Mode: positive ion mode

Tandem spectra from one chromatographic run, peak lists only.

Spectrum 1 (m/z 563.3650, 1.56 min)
m/z:
93.0753 96.0814 129.0650 131.0902 133.0961 142.0801 145.1045 169.1115 171.1239 181.1071 182.1224 183.1253 188.1146 195.1201 209.1447 240.1471 252.1419 254.1561 259.1131 272.1395 322.1180 500.2939
Int.:
319 253 251 217 381 253 238 277 223 238 999 217 251 328 362 253 349 328 219 215 236 683

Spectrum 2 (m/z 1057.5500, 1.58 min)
m/z:
985.5076 1012.5368 1013.5169 1014.5130 1027.5338 1028.5234 1029.5483 1030.5491 1031.5712 1039.5334 1040.5271 1041.5258 1057.5444
Int.:
5 5 40 14 9 8 49 26 5 35 26 7 999

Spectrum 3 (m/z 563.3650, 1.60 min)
m/z:
91.0582 105.0757 119.0891 122.0672 131.0895 143.0898 145.1078 155.0954 158.1133 159.1242 160.0834 167.0886 169.1072 182.1269 195.1230 200.1077 209.1380 213.1270 214.1196 260.1338 272.1432 302.1519
Int.:
449 560 554 434 497 416 575 784 611 623 602 413 488 999 590 702 581 407 398 522 431 509

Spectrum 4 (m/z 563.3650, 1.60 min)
m/z:
82.0643 93.0744 105.0751 119.0895 122.0624 133.1050 136.1168 143.0898 146.1065 162.0981 165.0771 168.0998 182.1261 209.1406 211.1027 223.1572 224.1434 234.1174 236.1096 240.1455 250.1354 252.1493
Int.:
586 340 426 312 571 336 310 791 398 316 381 294 999 577 440 677 294 526 449 330 301 339

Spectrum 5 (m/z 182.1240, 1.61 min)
m/z:
77.0433 80.9773 94.0700 98.9857 98.9946 103.0562 108.0857 115.0617 119.0323 127.0545 128.0686 130.0682 141.0759 152.0695 153.0742 155.0909 164.0669 165.0747 167.0821 168.0612 168.1000 169.0657
Int.:
335 444 980 827 191 313 452 999 478 369 542 433 475 508 375 191 202 994 481 191 390 239

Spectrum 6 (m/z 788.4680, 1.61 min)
m/z:
70.0690 84.0483 86.1008 102.0602 115.0915 136.0803 140.1128 141.1174 167.1248 185.1356 186.1364 198.1301 226.1257 227.1286 246.1333 247.1145 249.1704 268.2731 296.1655 403.0920 407.2256 564.4193
Int.:
196 64 70 60 278 324 492 47 46 999 62 69 344 37 42 72 62 51 76 42 63 112

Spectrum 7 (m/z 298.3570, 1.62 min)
m/z:
80.0542 91.0579 94.0708 105.0740 107.0939 108.0814 115.0569 130.0692 137.0396 155.0939 156.1827 158.1963 159.1985 167.0738 173.0763 179.0890 184.2128 186.2268 187.2349 227.0707 243.0324 298.3576
Int.:
23 50 30 73 24 27 40 38 36 48 29 306 25 43 27 32 58 431 65 26 31 999

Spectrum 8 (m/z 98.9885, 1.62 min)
m/z:
62.9656 69.0733 74.0120 80.9779 86.0187
Int.:
838 32 103 999 38

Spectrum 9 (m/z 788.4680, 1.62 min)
m/z:
70.0692 84.0490 86.0994 102.0587 115.0912 136.0811 139.1266 140.1118 141.1150 185.1351 186.1374 198.1311 226.1259 246.1301 247.1208 249.1683 268.2727 296.1662 389.1927 403.0959 407.2298 564.4141
Int.:
168 71 63 80 213 281 41 499 49 999 61 80 250 51 44 67 44 64 43 72 47 85

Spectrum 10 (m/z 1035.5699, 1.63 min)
m/z:
136.0815 198.2283 199.0781 199.2297 202.0882 217.0890 233.0966 254.2535 261.0921 275.1101 278.1229 299.2773 323.2701 341.2851 354.2801 392.3029 410.3138 455.3321 459.1678 506.3502 521.3458 983.4864
Int.:
500 999 154 351 184 156 177 180 191 165 547 240 166 335 531 151 311 402 139 200 146 135

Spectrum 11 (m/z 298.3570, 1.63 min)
m/z:
82.0740 86.1023 91.0593 93.0801 94.0665 117.0676 119.0908 132.1120 141.0768 142.0737 142.0844 153.0736 156.1875 158.1972 159.1963 165.0743 184.2139 186.2283 208.8798 224.1178 266.1170 298.3568
Int.:
33 34 56 32 27 49 35 27 38 33 45 51 44 278 37 36 30 500 31 53 32 999

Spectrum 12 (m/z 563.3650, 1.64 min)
m/z:
119.0881 129.0750 131.0910 143.0856 145.1041 155.0909 165.0769 169.1084 174.0988 179.0947 181.1080 182.1230 193.1069 194.1161 198.0982 209.1376 212.1120 223.1164 225.1269 251.1538 260.1308 286.1499
Int.:
458 375 402 377 396 760 432 388 537 339 594 999 383 581 405 717 373 360 505 524 347 341

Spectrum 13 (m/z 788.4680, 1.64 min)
m/z:
70.0690 84.0513 86.1007 115.0909 136.0805 140.1130 167.1203 185.1346 186.1350 198.1322 226.1279 227.1311 247.1129 249.1654 285.0533 296.1717 346.2211 403.0918 407.2362 523.2703 564.4138 624.3612
Int.:
173 55 60 242 229 350 58 999 62 68 266 38 67 67 33 93 33 69 48 43 88 34

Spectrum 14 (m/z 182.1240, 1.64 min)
m/z:
77.0446 91.0560 94.0678 98.9872 102.0544 103.0590 108.0855 115.0599 117.0694 127.0580 128.0535 128.0698 129.0621 130.0709 140.0589 141.0768 152.0665 153.0720 155.0683 155.0954 156.0775 165.0716
Int.:
159 132 137 204 80 226 137 436 82 89 209 109 365 999 83 215 321 79 284 94 162 365

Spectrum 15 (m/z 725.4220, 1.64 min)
m/z:
91.0569 105.0739 119.0889 121.0677 131.0910 136.1171 143.0902 145.1066 157.1066 169.1073 171.1209 182.1234 183.1233 188.1146 209.1390 223.1540 234.1206 251.1500 253.1667 260.1387 272.1370 432.2698
Int.:
267 340 218 263 278 369 476 519 374 243 347 999 230 232 408 337 286 640 227 250 233 294

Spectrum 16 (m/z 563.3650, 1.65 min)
m/z:
91.0587 105.0732 122.0634 129.0757 131.0918 133.1084 136.1176 143.0945 161.0896 167.0903 174.0950 181.1075 182.1213 195.1205 208.1311 209.1392 214.1247 223.1567 251.1534 252.1528 260.1450 449.2962
Int.:
568 619 463 420 599 605 610 423 496 485 496 650 999 527 405 805 394 755 472 445 739 450

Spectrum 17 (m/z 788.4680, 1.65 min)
m/z:
70.0694 84.0480 86.1018 102.0585 115.0920 136.0807 140.1125 141.1145 185.1351 186.1384 198.1269 226.1250 246.1296 247.1194 249.1663 268.2700 296.1682 403.0897 407.2308 546.4165 564.4158 745.4899
Int.:
222 94 59 107 281 284 500 54 999 146 94 350 45 108 78 64 116 60 68 48 71 51

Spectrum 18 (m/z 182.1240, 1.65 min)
m/z:
77.0424 80.9778 94.0699 98.9878 103.0589 108.0857 115.0595 128.0577 129.0623 129.0754 130.0695 140.0578 141.0740 143.0878 152.0673 153.0773 155.0682 155.0935 157.0805 165.0788 166.0802 167.0923
Int.:
119 159 195 115 245 100 287 226 152 78 999 107 162 73 113 80 153 85 160 167 119 83

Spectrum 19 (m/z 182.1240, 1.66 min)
m/z:
77.0436 80.9766 93.0596 94.0684 102.0472 103.0591 115.0598 116.0602 128.0590 129.0572 130.0720 140.0567 141.0735 142.0786 152.0669 153.0757 155.0686 155.0872 156.0741 157.0818 165.0735 166.0725
Int.:
141 107 77 280 107 141 491 125 154 133 999 220 112 117 122 140 301 181 198 147 173 135

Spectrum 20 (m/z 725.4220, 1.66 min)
m/z:
70.0685 105.0739 121.0684 136.1166 143.0907 145.1048 157.1065 171.1200 174.0971 182.1228 183.1247 188.1145 195.1232 209.1025 209.1393 223.1552 234.1197 251.1517 252.1517 260.1379 272.1375 432.2613
Int.:
222 301 217 320 360 340 294 241 311 999 284 216 221 238 330 378 405 467 232 314 214 286

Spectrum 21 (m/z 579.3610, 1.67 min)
m/z:
70.0696 91.0581 94.0698 108.0846 109.0918 119.0882 129.0746 131.0899 136.1186 143.0890 145.1054 147.0849 157.1061 162.0956 164.1129 167.0911 169.1060 181.1095 182.1214 209.1390 223.1567 251.1491
Int.:
181 289 170 225 202 464 199 240 437 297 203 176 200 175 217 240 205 342 999 352 335 245

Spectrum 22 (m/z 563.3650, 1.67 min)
m/z:
93.0715 117.0739 119.0895 122.0636 131.0887 143.0915 144.0995 145.1055 155.0888 162.0975 164.1109 181.1079 182.1228 183.1215 186.0978 195.1242 198.1008 209.1375 214.1297 223.1548 251.1535 432.2650
Int.:
347 346 409 414 621 551 560 478 453 494 346 826 999 471 531 385 377 559 349 470 603 432

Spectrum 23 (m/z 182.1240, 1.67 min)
m/z:
77.0415 80.9783 94.0690 98.9831 102.0384 102.0512 103.0594 108.0841 115.0586 128.0529 128.0654 129.0628 130.0711 142.0737 152.0638 152.0750 153.0740 155.0679 156.0710 157.0818 165.0742 166.0834
Int.:
108 74 319 65 132 110 209 135 393 208 112 139 999 64 136 81 177 307 99 150 69 109

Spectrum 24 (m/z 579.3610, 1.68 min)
m/z:
91.0580 105.0743 108.0849 109.0704 119.0893 129.0736 136.1171 143.0908 145.1070 155.0904 162.0966 164.1129 169.1082 171.1206 181.1065 182.1232 183.1215 193.1067 209.1399 223.1555 234.1202 251.1529
Int.:
207 176 186 150 251 169 304 211 247 207 184 205 205 168 246 999 158 141 232 322 149 154

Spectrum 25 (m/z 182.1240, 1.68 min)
m/z:
80.9794 82.0654 91.0567 92.0664 94.0686 98.9872 103.0594 115.0593 116.0606 117.0619 128.0528 128.0662 129.0606 130.0708 140.0552 141.0654 141.0806 152.0696 153.0752 154.0753 155.0671 165.0739
Int.:
549 302 440 232 263 352 361 601 202 270 420 386 551 999 440 234 245 404 229 247 631 477

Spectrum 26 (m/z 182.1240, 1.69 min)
m/z:
77.0418 80.9790 91.0610 94.0698 98.9893 102.0479 115.0596 128.0697 129.0624 130.0707 139.0570 140.0536 141.0782 142.0795 152.0682 153.0770 154.0689 154.0831 155.0901 165.0748 167.0801 167.0939
Int.:
225 416 192 388 362 150 192 328 906 999 396 430 408 152 305 368 227 156 148 449 142 146

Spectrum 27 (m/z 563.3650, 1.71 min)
m/z:
136.1180 143.0913 144.0914 145.1082 155.0955 157.1048 169.1061 171.1207 179.0906 181.1082 182.1205 183.1209 186.0948 188.1096 193.1052 195.1209 209.1377 214.1222 223.1582 224.1607 251.1483 252.1485
Int.:
438 567 483 455 414 522 377 470 447 777 891 655 369 376 385 351 649 355 999 380 858 366

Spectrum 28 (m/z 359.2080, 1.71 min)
m/z:
79.0580 91.0624 97.0809 98.0846 103.0577 107.0546 109.0797 129.0784 130.0704 131.0947 153.0779 155.1025 158.0964 165.1437 167.0876 194.0822 209.1402 211.1523 212.1663 245.1320 246.1431 359.2054
Int.:
107 121 531 60 466 82 83 47 72 65 94 76 64 85 120 57 58 999 66 170 47 742

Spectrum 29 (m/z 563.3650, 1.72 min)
m/z:
70.0677 119.0912 122.0639 136.1135 143.0899 145.1078 157.1081 162.0970 169.1046 179.0913 182.1217 188.1115 194.1187 208.1322 209.1351 212.1151 223.1562 225.1345 233.1390 234.1223 251.1506 272.1318
Int.:
497 999 408 475 508 611 389 371 359 384 633 391 369 352 473 386 723 364 489 623 504 457

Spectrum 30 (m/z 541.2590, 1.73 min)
m/z:
79.0606 91.0593 105.0750 117.0746 131.0892 133.1067 141.0206 143.0891 169.0739 217.1292 229.0913 230.0932 233.1269 257.0864 273.1214 379.1997 405.2159 406.2227 407.2243 423.2266 424.2307 425.2393
Int.:
26 42 14 18 26 16 22 25 14 21 87 17 21 86 47 78 103 27 18 999 212 16

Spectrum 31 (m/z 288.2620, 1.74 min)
m/z:
74.0612 77.0430 88.0802 91.0552 94.0714 105.0784 115.0558 116.0552 117.0751 127.0620 129.0703 131.0924 141.0736 144.0714 145.0801 146.0652 152.0654 153.0745 158.0694 158.1079 165.0771 242.2606
Int.:
195 54 999 60 53 146 76 58 72 81 122 60 54 53 154 291 110 70 53 65 98 112

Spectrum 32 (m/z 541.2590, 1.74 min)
m/z:
91.0591 93.0759 105.0736 117.0752 129.0728 131.0881 133.1052 148.1275 217.1262 229.0925 257.0876 258.0884 273.1228 274.1227 379.1986 380.2137 405.2155 406.2104 407.2255 423.2270 424.2326 425.2359
Int.:
39 14 22 45 16 29 15 13 22 84 97 24 28 13 122 19 55 24 21 999 233 20

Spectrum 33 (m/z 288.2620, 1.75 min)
m/z:
74.0631 77.0455 81.0696 88.0788 91.0589 93.0731 108.0850 115.0582 128.0695 129.0783 130.0679 143.0863 145.0791 145.1070 146.0664 152.0662 160.1091 165.0756 202.0816 203.0919 217.1060 242.2580
Int.:
337 193 130 999 236 129 122 112 198 103 108 117 282 106 197 95 113 117 110 247 127 185

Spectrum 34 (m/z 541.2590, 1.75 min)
m/z:
79.0583 91.0579 105.0752 117.0751 129.0719 131.0915 141.0219 141.0750 143.0890 167.0919 229.0917 233.1239 257.0884 258.0946 273.1199 379.2010 380.2072 405.2144 407.2362 423.2272 424.2314 425.2368
Int.:
14 25 16 23 19 32 14 14 14 14 100 13 129 22 26 98 33 94 13 999 225 38

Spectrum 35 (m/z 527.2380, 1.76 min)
m/z:
91.0557 93.0748 105.0752 107.0529 117.0731 128.0653 129.0775 131.0883 143.0931 145.1084 181.1053 217.1293 229.0909 233.1269 257.0870 258.0922 379.1985 380.2036 405.2185 423.2263 424.2320 425.2351
Int.:
33 27 40 14 21 15 22 31 15 18 14 23 100 13 88 26 135 29 61 999 243 23

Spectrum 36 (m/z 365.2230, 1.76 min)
m/z:
79.0584 91.0587 93.0738 105.0743 115.0587 117.0747 128.0666 129.0745 131.0903 141.0756 142.0823 143.0908 145.1075 153.0757 155.0910 165.0759 166.0835 167.0901 169.1065 178.0840 179.0914 181.1079
Int.:
220 999 191 497 407 436 406 663 423 494 195 340 178 318 432 333 226 439 280 194 252 205

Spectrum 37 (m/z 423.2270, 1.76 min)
m/z:
79.0508 81.0761 86.0990 95.0908 105.0711 120.0847 128.0661 129.0756 131.0908 143.0930 151.0380 153.0613 155.0926 169.1036 169.9864 215.1249 221.1387 229.0887 257.0927 305.0896 383.2288 423.2211
Int.:
109 187 263 353 177 163 224 254 230 131 114 109 163 125 150 142 154 221 214 161 118 999

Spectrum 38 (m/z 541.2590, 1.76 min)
m/z:
91.0596 93.0734 105.0719 115.0574 117.0742 128.0654 131.0906 141.0208 155.0917 217.1285 229.0909 257.0870 258.0902 273.1199 328.1780 379.2003 380.2011 405.2139 406.2167 423.2272 424.2297 425.2339
Int.:
34 15 17 13 24 15 16 16 18 26 81 119 14 22 18 161 13 117 20 999 241 47

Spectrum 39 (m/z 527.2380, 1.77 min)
m/z:
79.0575 91.0578 93.0759 105.0763 107.0583 115.0596 117.0754 129.0745 143.0919 157.1038 179.0914 229.0908 257.0882 258.0876 273.1253 379.1986 380.2059 405.2164 406.2149 423.2277 424.2290 425.2303
Int.:
13 32 22 22 14 15 29 20 16 16 16 102 128 36 24 99 37 72 28 999 240 34

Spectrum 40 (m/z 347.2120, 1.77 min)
m/z:
91.0587 105.0747 115.0589 117.0754 128.0674 129.0746 131.0907 141.0750 153.0765 155.0920 165.0766 166.0829 167.0910 178.0855 179.0922 180.0968 181.1069 191.0941 193.1087 203.0923 205.1082 207.1231
Int.:
835 394 560 417 513 875 391 877 489 683 999 585 946 549 915 419 748 391 547 484 518 684

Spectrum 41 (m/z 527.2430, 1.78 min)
m/z:
84.0490 91.0586 105.0719 115.0910 117.0755 121.0678 128.0645 131.0882 141.0783 149.0160 170.1092 229.0905 257.0870 258.0933 273.1198 379.1958 379.2173 405.2068 406.2159 423.2269 424.2321 425.2443
Int.:
16 31 47 34 26 16 17 14 33 31 14 106 102 26 27 113 24 43 26 999 159 24

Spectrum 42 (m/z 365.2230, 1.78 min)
m/z:
77.0421 79.0574 91.0583 105.0746 115.0594 117.0740 119.0905 128.0678 129.0751 131.0910 141.0754 142.0827 143.0910 153.0756 155.0911 165.0757 167.0911 169.1074 178.0835 179.0923 181.1083 193.1079
Int.:
215 359 999 660 393 468 207 571 819 448 572 218 419 293 475 397 505 248 220 352 394 215

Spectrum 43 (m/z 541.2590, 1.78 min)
m/z:
91.0573 105.0735 115.0595 117.0769 119.0503 121.0648 141.0743 143.0896 217.1306 229.0915 257.0882 259.1046 273.1192 328.1715 379.2036 380.2036 405.2154 406.2228 407.2308 423.2264 424.2284 425.2394
Int.:
27 22 26 26 16 18 18 19 18 83 103 27 20 15 111 16 81 26 66 999 229 95

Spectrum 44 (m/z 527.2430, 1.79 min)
m/z:
91.0597 105.0733 115.0887 117.0728 126.9984 129.0732 131.0906 141.0741 145.0685 155.0869 159.0835 161.0666 171.1059 179.0966 229.0941 257.0829 273.1173 379.1992 405.2132 423.2258 424.2314 425.2401
Int.:
22 49 30 27 22 26 45 22 22 65 24 26 29 22 91 138 45 147 79 999 208 130

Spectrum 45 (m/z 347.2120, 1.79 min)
m/z:
91.0592 102.0589 105.0744 115.0590 117.0741 120.0709 128.0667 129.0736 141.0752 153.0738 155.0898 165.0757 166.0831 167.0901 169.1059 178.0823 179.0913 180.0989 181.1070 193.1088 205.1064 219.1236
Int.:
533 362 594 405 379 422 276 522 739 452 999 893 273 780 354 542 568 283 691 475 375 269

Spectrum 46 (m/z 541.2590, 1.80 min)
m/z:
141.0218 141.0719 155.0919 181.1066 213.0916 217.1266 229.0900 239.0734 257.0854 259.0987 273.1163 379.1937 380.2019 381.1995 382.2593 405.2158 407.2324 408.2288 423.2248 424.2272 425.2402 426.2455
Int.:
22 19 26 15 13 35 39 14 105 18 17 137 37 14 18 129 57 27 999 256 140 28

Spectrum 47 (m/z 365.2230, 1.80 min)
m/z:
79.0577 91.0583 105.0745 115.0589 117.0744 128.0661 129.0729 131.0911 141.0750 143.0901 145.0675 153.0746 155.0916 157.1067 165.0746 166.0813 167.0928 169.1066 179.0905 183.1228 193.1107 289.8489
Int.:
321 999 796 366 444 529 797 426 398 437 293 434 619 292 376 351 690 360 305 308 280 293

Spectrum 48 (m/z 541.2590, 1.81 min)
m/z:
91.0570 93.0714 136.0789 143.0917 159.1205 170.1114 206.0958 229.0911 257.0839 259.1021 264.2201 379.2004 380.2072 405.2158 407.2320 408.2300 423.2276 424.2277 425.2389 426.2525 437.2412 439.2204
Int.:
71 27 37 39 39 30 28 92 127 43 36 101 32 119 101 30 999 305 307 50 34 31

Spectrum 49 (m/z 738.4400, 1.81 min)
m/z:
70.0687 84.0488 86.1006 102.0595 115.0912 124.1178 136.0809 181.1051 198.1302 203.1089 226.1248 231.1035 246.1339 247.1174 249.1698 265.1360 389.1953 412.2346 523.2617 620.3254 645.4373 646.4359
Int.:
418 335 199 377 999 98 789 92 175 126 578 99 94 202 235 94 147 89 100 136 98 91

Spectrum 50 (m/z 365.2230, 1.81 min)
m/z:
79.0568 91.0582 93.0737 105.0740 115.0594 117.0738 128.0661 129.0745 131.0905 141.0748 143.0920 145.1072 153.0751 155.0907 165.0744 167.0908 169.1074 179.0915 181.1071 195.1222 205.1059 289.8503
Int.:
265 999 293 829 427 637 527 697 416 468 638 290 458 421 414 549 418 376 374 317 327 386

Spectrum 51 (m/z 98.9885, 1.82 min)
m/z:
62.9676 62.9815 80.9780 82.9830 93.0018 98.9861
Int.:
447 157 999 80 54 63

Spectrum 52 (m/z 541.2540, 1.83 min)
m/z:
70.0690 91.0573 93.0762 96.0848 105.0735 117.0746 136.0790 137.1393 143.0920 145.1122 161.0275 175.0932 189.0197 257.0852 370.9994 405.2512 407.2379 423.2277 424.2274 425.2372 426.2538 439.2091
Int.:
79 69 102 92 85 195 110 82 124 90 113 85 72 128 88 74 81 999 171 437 98 83

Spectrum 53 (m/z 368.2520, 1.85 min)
m/z:
77.0434 79.0598 91.0588 105.0744 106.0735 115.0584 117.0747 128.0674 129.0736 131.0909 141.0763 143.0878 145.1115 154.0819 155.0908 165.0770 166.0858 167.0924 169.1068 181.1069 193.1053 310.3210
Int.:
314 200 999 496 173 273 282 378 521 326 629 158 158 265 494 224 238 319 185 189 266 502

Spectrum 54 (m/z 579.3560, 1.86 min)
m/z:
91.0587 105.0734 131.0908 136.1160 142.0831 143.0883 145.1022 155.0894 157.1067 164.1151 165.0741 169.1070 181.1040 182.1238 183.1192 197.1407 207.1236 208.1289 221.1361 225.1391 249.1353 432.2212
Int.:
304 295 258 590 230 394 214 427 317 343 227 225 373 999 275 299 398 240 346 299 251 298

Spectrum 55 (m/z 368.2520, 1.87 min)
m/z:
77.0429 79.0588 81.0732 91.0588 95.0889 105.0734 115.0578 117.0735 119.0912 128.0662 129.0748 131.0895 141.0757 143.0898 145.1050 153.0751 155.0891 166.0833 167.0919 169.1085 181.1064 310.3194
Int.:
243 170 205 887 270 603 190 331 164 259 467 282 309 189 203 179 384 193 207 188 211 999

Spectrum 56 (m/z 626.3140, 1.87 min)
m/z:
91.0600 105.0734 117.0759 120.0648 141.0219 142.0522 145.1045 167.0939 185.0550 217.1274 224.0601 241.0928 242.0713 243.0773 331.2226 337.1075 363.2070 363.2505 364.2072 407.2300 408.2361 409.2462
Int.:
17 17 14 20 32 58 24 21 17 44 44 29 577 37 14 14 82 24 17 999 280 21

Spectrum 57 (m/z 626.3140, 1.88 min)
m/z:
79.0587 86.0595 91.0593 117.0768 141.0220 142.0524 169.1091 180.0630 185.1053 217.1247 224.0617 241.0878 242.0720 243.0746 244.1186 363.2021 364.2173 389.2182 401.6833 407.2323 408.2289 409.2295
Int.:
14 23 14 20 59 83 12 12 16 27 19 14 533 36 14 47 38 20 14 999 254 25

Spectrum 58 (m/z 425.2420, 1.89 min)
m/z:
77.0437 93.0721 105.0757 119.0924 130.0788 131.0925 135.0742 142.0814 143.0912 147.1233 157.1022 159.0548 165.0739 171.1215 181.0987 209.1077 212.1082 234.9964 261.1633 298.1674 321.0782 425.2413
Int.:
189 174 382 189 219 144 417 163 264 137 351 159 342 165 237 153 146 236 186 141 288 999

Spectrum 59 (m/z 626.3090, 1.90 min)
m/z:
141.0190 142.0552 144.0725 144.0948 165.0698 182.1165 183.1216 183.1559 193.0930 213.0956 215.1413 217.1297 223.1187 224.0610 242.0726 243.0791 325.9890 345.7260 363.1954 407.2318 408.2363 409.2348
Int.:
100 88 53 29 60 50 35 54 35 44 45 26 26 43 529 78 50 35 64 999 276 54

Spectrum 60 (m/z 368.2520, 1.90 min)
m/z:
77.0438 91.0587 103.0572 105.0759 115.0592 117.0758 119.0526 128.0648 129.0733 130.0831 131.0905 136.1146 141.0754 142.0793 143.0928 145.1069 153.0751 155.0924 157.1087 167.0998 169.1035 310.3203
Int.:
112 516 142 319 125 178 109 188 303 110 179 126 200 117 110 183 195 350 132 135 131 999
